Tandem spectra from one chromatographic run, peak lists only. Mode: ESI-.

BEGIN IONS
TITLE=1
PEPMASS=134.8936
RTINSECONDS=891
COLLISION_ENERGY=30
53.251 2
53.759 2
54.261 2
54.357 2
66.496 2
71.386 2
92.024 2
124.801 2
134.894 100
END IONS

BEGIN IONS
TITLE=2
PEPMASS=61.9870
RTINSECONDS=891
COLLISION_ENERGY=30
61.987 100
END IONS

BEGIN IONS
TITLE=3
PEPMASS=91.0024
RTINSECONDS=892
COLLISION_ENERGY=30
60.659 99
61.595 100
END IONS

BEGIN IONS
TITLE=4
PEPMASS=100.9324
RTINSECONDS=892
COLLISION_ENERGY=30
59.012 3
59.998 2
73.028 7
100.932 100
END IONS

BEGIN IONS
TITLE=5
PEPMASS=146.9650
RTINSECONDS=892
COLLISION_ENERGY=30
61.987 100
END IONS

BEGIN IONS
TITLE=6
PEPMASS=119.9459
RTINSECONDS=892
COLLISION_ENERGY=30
61.987 100
END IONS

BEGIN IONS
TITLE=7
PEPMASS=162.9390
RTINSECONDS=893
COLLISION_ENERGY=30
61.987 100
END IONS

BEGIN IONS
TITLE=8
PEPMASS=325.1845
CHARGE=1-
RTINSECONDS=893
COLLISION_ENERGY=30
79.818 1
90.284 1
102.648 1
112.800 1
325.185 100
END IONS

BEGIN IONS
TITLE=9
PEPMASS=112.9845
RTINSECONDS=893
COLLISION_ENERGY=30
56.503 49
57.695 50
60.478 47
67.716 53
68.884 48
68.994 100
79.412 51
79.469 46
END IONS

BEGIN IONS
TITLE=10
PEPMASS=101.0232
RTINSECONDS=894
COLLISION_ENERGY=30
55.084 39
59.013 53
73.028 100
101.023 41
END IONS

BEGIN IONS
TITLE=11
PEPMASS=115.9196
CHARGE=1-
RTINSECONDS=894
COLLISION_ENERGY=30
69.971 50
74.101 48
80.948 52
115.920 100
END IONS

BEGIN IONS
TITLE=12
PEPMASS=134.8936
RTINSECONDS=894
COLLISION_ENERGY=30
58.061 2
99.925 2
134.894 100
END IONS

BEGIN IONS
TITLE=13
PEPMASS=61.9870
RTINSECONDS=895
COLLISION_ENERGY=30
61.987 100
END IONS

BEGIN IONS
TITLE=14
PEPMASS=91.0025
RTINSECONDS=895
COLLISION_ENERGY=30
53.636 96
68.888 97
83.887 100
END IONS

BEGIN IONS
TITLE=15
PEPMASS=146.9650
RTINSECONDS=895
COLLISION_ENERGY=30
61.987 100
END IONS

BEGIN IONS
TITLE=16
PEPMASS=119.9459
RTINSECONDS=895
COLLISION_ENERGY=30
61.987 100
END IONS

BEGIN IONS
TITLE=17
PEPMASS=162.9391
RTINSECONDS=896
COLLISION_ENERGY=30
61.987 100
END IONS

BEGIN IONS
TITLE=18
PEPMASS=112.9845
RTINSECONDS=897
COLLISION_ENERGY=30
68.994 100
82.410 59
END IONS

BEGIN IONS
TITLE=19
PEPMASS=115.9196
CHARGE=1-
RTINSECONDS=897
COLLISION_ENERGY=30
89.014 57
115.919 100
END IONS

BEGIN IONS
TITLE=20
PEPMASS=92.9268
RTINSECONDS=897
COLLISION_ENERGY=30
92.927 100
END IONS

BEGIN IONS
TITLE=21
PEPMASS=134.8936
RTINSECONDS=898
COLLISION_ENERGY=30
53.798 2
54.999 2
57.272 2
60.350 2
62.151 1
65.156 2
80.174 1
134.894 100
END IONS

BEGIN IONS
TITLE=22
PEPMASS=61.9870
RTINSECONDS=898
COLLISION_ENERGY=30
61.987 100
END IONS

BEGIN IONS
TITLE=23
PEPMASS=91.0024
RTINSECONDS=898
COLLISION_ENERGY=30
58.948 71
64.929 81
71.840 100
79.897 85
END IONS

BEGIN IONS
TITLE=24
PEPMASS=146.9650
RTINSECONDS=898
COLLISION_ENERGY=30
61.987 100
END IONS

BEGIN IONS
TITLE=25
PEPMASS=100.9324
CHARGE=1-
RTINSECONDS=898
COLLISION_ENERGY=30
59.013 2
62.988 2
73.028 7
100.932 100
END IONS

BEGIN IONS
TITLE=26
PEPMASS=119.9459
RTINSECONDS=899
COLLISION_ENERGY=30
61.987 100
119.946 2
END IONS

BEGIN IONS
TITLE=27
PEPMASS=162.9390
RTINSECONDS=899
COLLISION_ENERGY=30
61.987 100
END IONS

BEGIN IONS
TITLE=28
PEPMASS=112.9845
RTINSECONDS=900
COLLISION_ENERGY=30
55.730 42
68.995 100
105.162 42
END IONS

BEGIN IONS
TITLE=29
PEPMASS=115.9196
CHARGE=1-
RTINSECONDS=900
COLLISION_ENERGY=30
50.116 28
53.106 22
57.758 24
59.172 24
115.920 100
END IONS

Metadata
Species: Arabidopsis thaliana
Acquired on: Thermo Q Exactive HF hybrid Orbitrap
Sample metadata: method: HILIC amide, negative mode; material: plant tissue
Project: Arabidopsis Nit1 knockout metabolomics
Accession: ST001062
